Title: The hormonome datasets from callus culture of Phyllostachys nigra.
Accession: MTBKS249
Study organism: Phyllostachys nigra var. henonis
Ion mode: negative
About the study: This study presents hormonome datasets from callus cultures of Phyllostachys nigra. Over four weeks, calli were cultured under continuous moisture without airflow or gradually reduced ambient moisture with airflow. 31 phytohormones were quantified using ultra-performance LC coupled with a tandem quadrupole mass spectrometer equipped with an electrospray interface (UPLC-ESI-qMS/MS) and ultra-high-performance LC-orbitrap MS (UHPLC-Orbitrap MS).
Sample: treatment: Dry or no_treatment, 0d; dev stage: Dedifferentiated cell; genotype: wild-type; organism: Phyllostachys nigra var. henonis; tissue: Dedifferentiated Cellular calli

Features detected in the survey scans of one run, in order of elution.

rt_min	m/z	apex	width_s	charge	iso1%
6.08	291.073	2.4e3	6	-	-
6.10	291.160	3.1e3	5	-	-
6.13	291.091	7.5e4	4	-	-
6.13	289.024	3.0e3	3	-	-
6.15	291.181	5.3e4	4	-	-
6.16	289.166	4.5e5	3	-	-
6.16	291.171	8.0e3	3	-	-
6.24	291.197	3.0e3	12	-	-
6.26	291.099	1.4e4	6	-	-
6.28	291.072	2.4e3	5	-	-
6.31	291.173	1.2e3	2	-	-
6.33	290.988	1.7e3	5	-	-
6.34	291.063	3.8e3	3	-	-
6.36	289.093	2.5e4	12	-	-
6.36	289.075	3.7e3	7	-	-
6.36	291.074	1.2e3	2	-	-
6.37	289.113	1.2e4	4	-	-
6.37	291.128	2.4e3	9	-	-
6.38	291.068	5.2e3	5	-	-
6.38	289.059	5.5e3	6	-	-
6.41	291.181	4.4e4	10	-	-
6.41	289.166	2.5e5	8	-	-
6.43	291.145	4.7e4	8	-	-
6.43	291.108	3.7e4	8	-	-
6.44	289.120	7.5e3	5	-	-
6.46	291.091	2.6e5	4	-	-
6.48	289.130	1.7e5	5	-	-
6.52	291.008	1.0e3	3	-	-
6.55	289.104	2.0e4	5	-	-
6.62	291.171	7.1e3	5	-	-
6.63	289.166	4.4e5	6	-	-
6.63	291.063	3.0e3	11	-	-
6.64	291.008	1.0e3	3	-	-
6.66	289.060	1.2e3	3	-	-
6.70	291.135	5.1e3	4	-	-
6.70	289.104	2.2e4	4	-	-
6.71	291.090	2.3e4	11	-	-
6.76	291.072	2.7e3	15	-	-
6.76	289.149	2.2e3	6	-	-
6.79	291.161	2.4e3	8	-	-
6.80	289.049	1.4e3	3	-	-
6.88	289.130	2.8e5	6	-	-
6.89	291.096	5.9e5	5	-	-
6.91	291.181	6.1e4	6	-	-
6.92	289.083	2.4e4	7	-	-
6.95	291.145	1.4e5	5	-	-
6.95	289.104	5.4e4	5	-	-
7.00	291.126	1.1e3	2	-	-
7.03	291.091	4.7e4	5	-	-
7.04	289.076	6.5e4	8	-	-
7.06	291.072	4.7e3	4	-	-
7.08	291.127	1.8e3	3	-	-
7.08	289.112	2.5e3	7	-	-
7.09	291.135	1.0e4	8	-	-
7.10	291.109	5.9e4	7	-	-
7.12	289.092	1.2e5	5	-	-
7.14	291.128	2.5e3	5	-	-
7.15	289.104	2.0e3	4	-	-
7.21	291.145	1.4e5	6	-	-
7.24	291.067	1.5e4	5	-	-
7.26	291.136	6.7e3	11	-	-
7.26	289.166	7.4e5	8	-	-
7.26	289.130	2.5e5	6	-	-
7.26	291.172	1.3e4	7	-	-
7.27	291.099	2.4e4	8	-	-
7.29	289.149	8.0e3	8	-	-
7.30	290.988	2.2e3	3	-	-
7.30	291.127	1.7e3	5	-	-
7.31	291.052	2.5e3	5	-	-
7.32	291.160	2.2e3	14	-	-
7.34	289.062	2.1e4	28	-	-
7.35	289.083	7.2e4	5	-	-
7.35	289.012	1.0e4	15	-	-
7.36	291.091	9.4e4	5	-	-
7.39	289.120	2.6e4	4	-	-
7.41	289.074	2.9e3	3	-	-
7.43	291.125	1.7e3	5	-	-
7.54	140.986	1.9e4	2	-	-
7.54	137.025	8.6e4	4	-	-
7.54	137.044	3.0e4	5	-	-
7.56	141.092	1.2e4	6	-	-
7.57	141.056	1.9e4	10	-	-
7.58	140.986	2.9e4	2	-	-
7.59	136.991	1.5e3	5	-	-
7.60	137.036	2.6e3	8	-	-
7.63	141.017	3.7e4	52	-	-
7.66	140.986	3.4e4	4	-	-
7.67	137.020	1.5e4	6	-	-
7.68	137.036	3.2e3	14	-	-
7.68	140.986	3.2e4	7	-	-
7.71	140.994	4.7e2	3	-	-
7.73	141.031	3.7e3	20	-	-
7.77	141.050	6.1e3	3	-	-
7.77	137.097	1.5e3	3	-	-
7.78	137.061	2.3e3	6	-	-
7.81	137.004	1.9e3	19	-	-
7.82	140.986	3.6e4	3	-	-
7.82	141.056	1.4e4	5	-	-
7.82	137.061	3.2e3	3	-	-
7.85	140.986	3.6e4	2	-	-
7.89	137.061	4.3e3	6	-	-
7.91	137.020	1.5e3	2	-	-
7.94	136.974	1.1e3	4	-	-
7.95	140.986	3.4e4	3	-	-
7.96	137.097	4.3e2	2	-	-
7.99	140.986	3.5e4	3	-	-
8.01	137.036	2.6e3	8	-	-
8.03	137.061	6.8e3	5	-	-
8.04	141.050	4.8e5	6	-	-
8.08	137.030	1.8e3	3	-	-
8.08	137.019	1.7e3	4	-	-
8.12	137.024	2.9e5	9	-	-
8.15	137.097	8.2e2	2	-	-
8.18	140.986	3.9e4	11	-	-
8.24	137.044	1.8e3	25	-	-
8.26	137.036	2.9e3	26	-	-
8.28	137.097	2.5e3	4	-	-
8.31	141.092	1.5e4	17	-	-
8.39	141.056	3.1e4	8	-	-
8.40	140.986	3.4e4	8	-	-
8.42	136.991	1.5e3	17	-	-
8.42	136.999	1.3e3	31	-	-
8.43	140.986	3.4e4	3	-	-
8.48	137.052	1.9e3	3	-	-
8.48	137.049	1.5e3	4	-	-
8.50	141.019	1.4e4	17	-	-
8.52	141.002	5.5e3	10	-	-
8.54	140.986	4.0e4	9	-	-
8.56	137.036	2.9e3	6	-	-
8.56	137.097	8.9e2	7	-	-
8.61	141.092	1.7e4	7	-	-
8.61	141.050	3.4e3	7	-	-
8.68	140.986	3.5e4	3	-	-
8.72	347.161	4.4e4	3	-	-
8.72	347.227	1.2e4	5	-	-
8.74	347.118	1.9e4	4	-	-
8.76	347.038	1.6e3	2	-	-
8.78	349.115	1.8e4	8	-	-
8.78	349.105	1.7e4	10	-	-
8.78	347.147	1.2e4	5	-	-
8.79	349.224	1.6e4	10	-	-
8.79	349.070	2.6e3	8	-	-
8.81	347.172	1.8e5	5	-	-
8.82	349.187	7.7e4	5	-	-
8.85	347.161	4.1e4	5	-	-
8.88	349.151	1.2e5	15	-	-
8.93	347.199	1.4e3	3	-	-
8.96	348.970	3.3e3	4	-	-
9.01	346.995	8.8e4	48	-	-
9.03	347.191	9.6e4	4	-	-
9.07	349.163	1.9e6	5	-	-
9.08	347.227	1.1e4	4	-	-
9.09	347.079	4.0e3	5	-	-
9.09	349.223	4.4e4	6	-	-
9.11	347.115	3.9e4	5	-	-
9.15	347.039	1.2e3	3	-	-
9.16	347.055	1.9e3	5	-	-
9.17	347.099	5.5e3	5	-	-
9.18	349.178	4.8e3	14	-	-
9.20	347.125	2.1e4	8	-	-
9.22	349.094	1.1e6	4	-	-
9.23	347.227	9.1e3	6	-	-
9.30	346.962	6.4e3	5	-	-
9.33	347.007	1.7e3	3	-	-
9.34	347.078	4.6e3	6	-	-
9.35	347.198	4.2e3	6	-	-
9.37	347.145	4.2e3	5	-	-
9.40	349.131	7.3e3	8	-	-
9.41	347.126	2.3e5	6	-	-
9.42	347.135	4.5e5	5	-	-
9.44	349.141	2.5e4	6	-	-
9.44	349.115	7.3e3	10	-	-
9.45	347.227	1.1e4	9	-	-
9.46	349.162	1.5e3	2	-	-
9.48	347.162	7.2e3	11	-	-
9.48	347.198	3.1e3	4	-	-
9.48	347.007	1.5e3	3	-	-
9.54	179.108	1.7e3	24	-	-
9.55	174.085	5.5e3	4	-	-
9.56	174.122	8.7e2	4	-	-
9.58	174.041	1.8e3	15	-	-
9.59	174.049	1.1e3	3	-	-
9.65	179.088	5.4e4	5	-	-
9.65	179.014	2.4e4	84	-	-
9.69	174.020	1.7e3	60	-	-
9.71	179.119	4.7e3	5	-	-
9.72	179.083	8.7e2	4	-	-
9.85	174.085	1.1e5	5	-	-
9.85	179.046	2.7e3	6	-	-
9.86	179.083	1.2e3	6	-	-
9.88	174.122	9.1e3	5	-	-
9.91	178.978	2.1e4	40	-	-
9.94	174.097	2.3e3	7	-	-
9.97	174.049	1.2e3	6	-	-
10.09	179.035	1.6e5	7	-	-
10.12	179.048	9.1e4	6	-	-
10.20	178.994	3.9e3	88	-	-
10.22	174.097	1.1e3	2	-	-
10.23	179.010	1.1e4	42	-	-
10.25	174.049	1.3e3	8	-	-
10.27	179.083	1.0e3	9	-	-
10.28	179.119	5.0e3	5	-	-
10.31	179.048	2.5e3	4	-	-
10.32	174.097	3.0e3	8	-	-
10.40	179.108	1.2e3	3	-	-
10.41	174.122	6.6e3	6	-	-
10.46	179.072	3.4e4	9	-	-
10.48	174.049	1.0e3	9	-	-
10.62	179.088	5.8e5	5	-	-
10.65	174.085	4.8e4	6	-	-
10.68	174.049	1.2e3	11	-	-
10.71	174.110	1.6e3	5	-	-
10.74	178.999	3.5e3	78	-	-
10.76	174.056	1.6e4	6	-	-
10.80	179.108	1.6e3	9	-	-
10.81	179.083	1.0e3	4	-	-
10.81	179.030	6.2e2	3	-	-
10.86	179.021	1.8e3	4	-	-
10.90	179.030	6.7e2	4	-	-
10.95	179.108	1.3e3	8	-	-
11.02	174.110	3.0e3	6	-	-
11.03	179.071	4.1e5	7	-	-
11.04	174.122	2.1e4	5	-	-
11.12	174.085	2.6e4	9	-	-
11.12	179.108	9.5e2	4	-	-
11.16	174.049	1.2e3	8	-	-
11.17	174.077	7.4e3	7	-	-
11.17	179.061	9.7e2	5	-	-
11.23	179.071	3.7e5	7	-	-
11.25	173.995	8.5e2	6	-	-
11.31	174.122	1.8e4	11	-	-
11.34	179.083	9.0e2	3	-	-
11.37	179.024	1.7e3	4	-	-
11.40	179.035	8.5e5	7	-	-
11.40	174.085	5.1e3	8	-	-
11.45	174.049	1.0e3	10	-	-
11.45	179.083	1.0e3	4	-	-
11.53	269.123	2.6e3	7	-	-
11.53	269.115	1.3e3	2	-	-
11.53	263.087	8.4e3	3	-	-
11.53	263.035	3.4e3	3	-	-
11.54	263.050	1.3e3	3	-	-
11.55	263.129	4.4e3	12	-	-
11.56	263.113	4.3e3	8	-	-
11.63	269.114	1.4e3	3	-	-
11.64	263.140	1.2e3	4	-	-
11.68	263.093	4.2e4	6	-	-
11.68	269.115	1.6e3	4	-	-
11.71	263.069	2.8e3	22	-	-
11.72	263.104	1.3e4	12	-	-
11.76	269.088	5.8e3	35	-	-
11.81	269.006	1.3e3	5	-	-
11.81	263.140	2.1e3	7	-	-
11.82	262.993	1.4e3	5	-	-
11.84	269.151	2.4e3	8	-	-
11.84	269.123	1.8e3	11	-	-
11.85	269.059	3.1e3	5	-	-
11.96	263.125	4.8e3	4	-	-
12.00	269.176	6.4e3	8	-	-
12.01	269.212	6.7e3	179	-	-
12.01	269.249	1.9e3	23	-	-
12.05	263.093	2.3e4	15	-	-
12.08	269.167	8.6e3	5	-	-
12.08	269.067	4.8e3	8	-	-
12.11	263.042	1.3e3	3	-	-
12.11	269.115	6.0e3	8	-	-
12.13	269.094	1.9e4	5	-	-
12.15	263.129	6.0e4	5	-	-
12.17	269.079	1.3e3	8	-	-
12.20	269.103	2.4e5	5	-	-
12.22	263.087	1.4e4	8	-	-
12.28	269.176	1.9e4	5	-	-
12.29	269.088	6.1e3	12	-	-
12.32	262.976	2.8e3	19	-	-
12.32	269.123	7.0e3	5	-	-
12.33	263.150	1.8e4	5	-	-
12.34	269.023	2.4e3	2	-	-
12.34	269.249	1.6e3	4	-	-
12.34	269.129	1.2e3	3	-	-
12.36	269.059	2.9e3	5	-	-
12.40	269.093	7.2e4	5	-	-
12.42	269.159	7.0e4	4	-	-
12.43	262.934	1.0e3	3	-	-
12.45	269.046	4.3e3	6	-	-
12.46	269.115	9.8e2	3	-	-
12.47	263.104	6.6e5	5	-	-
12.49	269.151	1.8e4	5	-	-
12.53	263.140	2.5e3	8	-	-
12.54	269.067	4.8e3	8	-	-
12.56	269.059	2.8e3	4	-	-
12.56	269.249	2.1e3	4	-	-
12.56	262.993	1.9e3	6	-	-
12.61	269.159	3.9e3	8	-	-
12.61	269.006	1.3e3	5	-	-
12.61	263.093	5.8e5	4	-	-
12.65	263.050	1.2e3	4	-	-
12.66	269.249	1.4e3	7	-	-
12.70	263.069	6.7e3	5	-	-
12.70	263.035	1.9e3	3	-	-
12.70	269.150	1.8e4	5	-	-
12.70	269.059	2.3e3	5	-	-
12.70	262.976	1.5e3	4	-	-
12.73	263.041	1.4e3	4	-	-
12.79	263.140	1.2e3	2	-	-
12.79	269.158	1.4e3	3	-	-
12.80	269.006	1.1e3	3	-	-
12.80	263.150	5.4e3	7	-	-
12.82	263.077	1.4e4	11	-	-
12.84	269.249	1.8e3	4	-	-
12.86	262.993	1.7e3	7	-	-
12.86	269.068	2.5e3	5	-	-
12.88	263.129	5.3e4	4	-	-
12.92	269.176	5.5e4	5	-	-
12.94	263.186	1.7e3	4	-	-
12.96	269.130	1.8e4	4	-	-
12.97	269.103	4.9e4	6	-	-
13.01	269.249	1.7e3	4	-	-
13.02	269.046	1.2e3	2	-	-
13.02	263.165	7.1e2	3	-	-
13.03	263.069	2.7e3	12	-	-
13.07	269.166	1.0e6	5	-	-
13.12	269.175	5.2e4	7	-	-
13.13	263.129	1.3e6	4	-	-
13.15	269.046	1.5e3	4	-	-
13.16	269.025	2.5e3	4	-	-
13.18	263.025	4.2e3	5	-	-
13.20	269.140	2.3e5	6	-	-
13.24	263.105	1.3e4	12	-	-
13.24	269.059	2.1e3	5	-	-
13.26	269.088	1.1e4	106	-	-
13.29	269.035	2.3e3	4	-	-
13.31	262.993	1.5e3	3	-	-
13.31	268.999	5.9e4	6	-	-
13.34	269.123	5.1e3	5	-	-
13.35	262.993	1.8e3	4	-	-
13.35	263.041	1.5e3	3	-	-
13.37	262.935	8.5e2	2	-	-
13.38	263.056	3.8e3	28	-	-
13.38	269.176	3.8e4	5	-	-
13.39	269.159	1.4e4	7	-	-
13.39	269.115	6.6e3	10	-	-
13.41	263.069	4.3e3	6	-	-
13.41	263.042	1.7e3	3	-	-
13.42	262.934	1.2e3	3	-	-
13.43	263.140	1.6e3	4	-	-
13.43	262.993	1.7e3	2	-	-
13.47	263.041	1.4e3	3	-	-
13.50	262.935	1.4e3	2	-	-
13.50	269.249	1.6e3	2	-	-
13.51	263.140	1.3e3	4	-	-
13.52	262.993	1.6e3	2	-	-
13.52	263.041	1.5e3	11	-	-
13.55	268.999	2.8e4	5	-	-
13.55	262.976	1.0e3	2	-	-
13.56	269.249	1.8e3	6	-	-
13.57	263.035	1.6e3	12	-	-
13.58	269.081	4.4e3	6	-	-
13.58	269.005	1.1e3	2	-	-
13.60	263.140	1.1e3	4	-	-
13.61	269.151	2.6e3	5	-	-
13.62	269.124	2.2e3	11	-	-
13.66	269.176	3.0e4	5	-	-
13.68	269.115	6.3e3	9	-	-
13.71	269.249	1.3e3	3	-	-
13.74	262.988	1.1e4	5	-	-
13.75	269.094	3.8e3	3	-	-
13.76	268.998	2.5e3	8	-	-
13.77	263.149	3.8e3	13	-	-
13.77	269.151	2.3e3	8	-	-
13.80	263.049	1.6e3	5	-	-
13.81	263.140	1.7e3	18	-	-
13.85	269.159	1.4e3	5	-	-
13.85	269.006	1.3e3	6	-	-
13.88	262.993	1.2e3	2	-	-
13.88	269.082	9.1e4	5	-	-
13.88	269.176	3.0e4	9	-	-
13.91	263.035	2.6e3	2	-	-
13.91	262.935	1.5e3	10	-	-
13.94	269.123	3.4e3	7	-	-
13.94	269.151	2.3e3	5	-	-
13.97	269.115	4.5e3	10	-	-
13.99	269.006	1.6e3	3	-	-
14.00	269.059	2.9e3	5	-	-
14.02	263.035	1.3e3	6	-	-
14.03	263.150	2.0e3	17	-	-
14.05	263.041	1.5e3	9	-	-
14.09	268.999	1.1e4	6	-	-
14.09	263.140	2.4e3	5	-	-
14.14	269.249	1.5e3	10	-	-
14.15	263.087	4.6e3	4	-	-
14.16	263.035	1.4e3	3	-	-
14.17	269.082	1.3e3	3	-	-
14.19	269.151	1.6e3	2	-	-
14.20	269.159	9.3e2	2	-	-
14.22	263.035	1.5e3	3	-	-
14.24	262.935	1.2e3	3	-	-
14.26	263.056	1.9e3	9	-	-
14.28	269.176	2.9e5	6	-	-
14.29	263.041	1.6e3	3	-	-
14.34	263.104	2.3e4	5	-	-
